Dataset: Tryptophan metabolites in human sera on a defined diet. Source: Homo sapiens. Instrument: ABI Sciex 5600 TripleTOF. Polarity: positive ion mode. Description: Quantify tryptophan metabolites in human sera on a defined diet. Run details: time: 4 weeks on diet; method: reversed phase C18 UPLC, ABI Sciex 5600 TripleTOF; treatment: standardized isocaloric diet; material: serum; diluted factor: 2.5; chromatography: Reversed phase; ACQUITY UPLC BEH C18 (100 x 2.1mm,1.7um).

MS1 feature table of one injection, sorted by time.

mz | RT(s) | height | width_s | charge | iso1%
97.073 | 895 | 3.3e2 | 21 | - | -
99.089 | 895 | 2.8e2 | 18 | - | -
105.079 | 895 | 2.2e2 | 25 | - | -
123.092 | 895 | 1.4e2 | 39 | - | -
369.399 | 895 | 1.1e2 | 18 | - | -
283.259 | 897 | 1.2e3 | 9 | - | -
473.209 | 897 | 9.7e2 | 14 | 1 | 14
395.154 | 897 | 3.9e2 | 12 | - | -
389.363 | 897 | 3.4e2 | 9 | - | -
495.194 | 897 | 3.0e2 | 9 | - | -
337.204 | 897 | 1.0e2 | 12 | - | -
93.077 | 899 | 9.4e2 | 14 | - | -
240.261 | 899 | 8.7e2 | 9 | - | -
67.059 | 899 | 8.5e2 | 23 | - | -
351.177 | 899 | 7.3e2 | 9 | - | -
91.062 | 899 | 6.9e2 | 9 | - | -
81.076 | 899 | 6.2e2 | 16 | - | -
327.292 | 899 | 5.2e2 | 14 | - | -
147.131 | 899 | 4.9e2 | 9 | - | -
114.102 | 899 | 4.4e2 | 16 | - | -
482.880 | 899 | 3.6e2 | 21 | - | -
466.378 | 899 | 3.2e2 | 21 | - | -
471.388 | 899 | 3.1e2 | 14 | - | -
444.391 | 899 | 3.0e2 | 44 | - | -
85.071 | 899 | 2.9e2 | 30 | - | -
491.420 | 899 | 2.0e2 | 18 | - | -
371.272 | 899 | 1.9e2 | 16 | - | -
213.137 | 899 | 1.7e2 | 23 | - | -
460.394 | 899 | 1.5e2 | 11 | - | -
457.413 | 899 | 1.2e2 | 28 | - | -
296.295 | 902 | 9.8e2 | 11 | - | -
420.287 | 902 | 6.6e2 | 16 | - | -
123.128 | 902 | 5.3e2 | 16 | - | -
485.372 | 902 | 4.4e2 | 21 | - | -
410.258 | 902 | 4.3e2 | 23 | - | -
256.260 | 902 | 2.2e2 | 11 | - | -
280.197 | 902 | 2.1e2 | 25 | - | -
326.420 | 902 | 1.3e2 | 37 | - | -
452.373 | 904 | 6.0e2 | 11 | - | -
239.265 | 904 | 4.8e2 | 9 | - | -
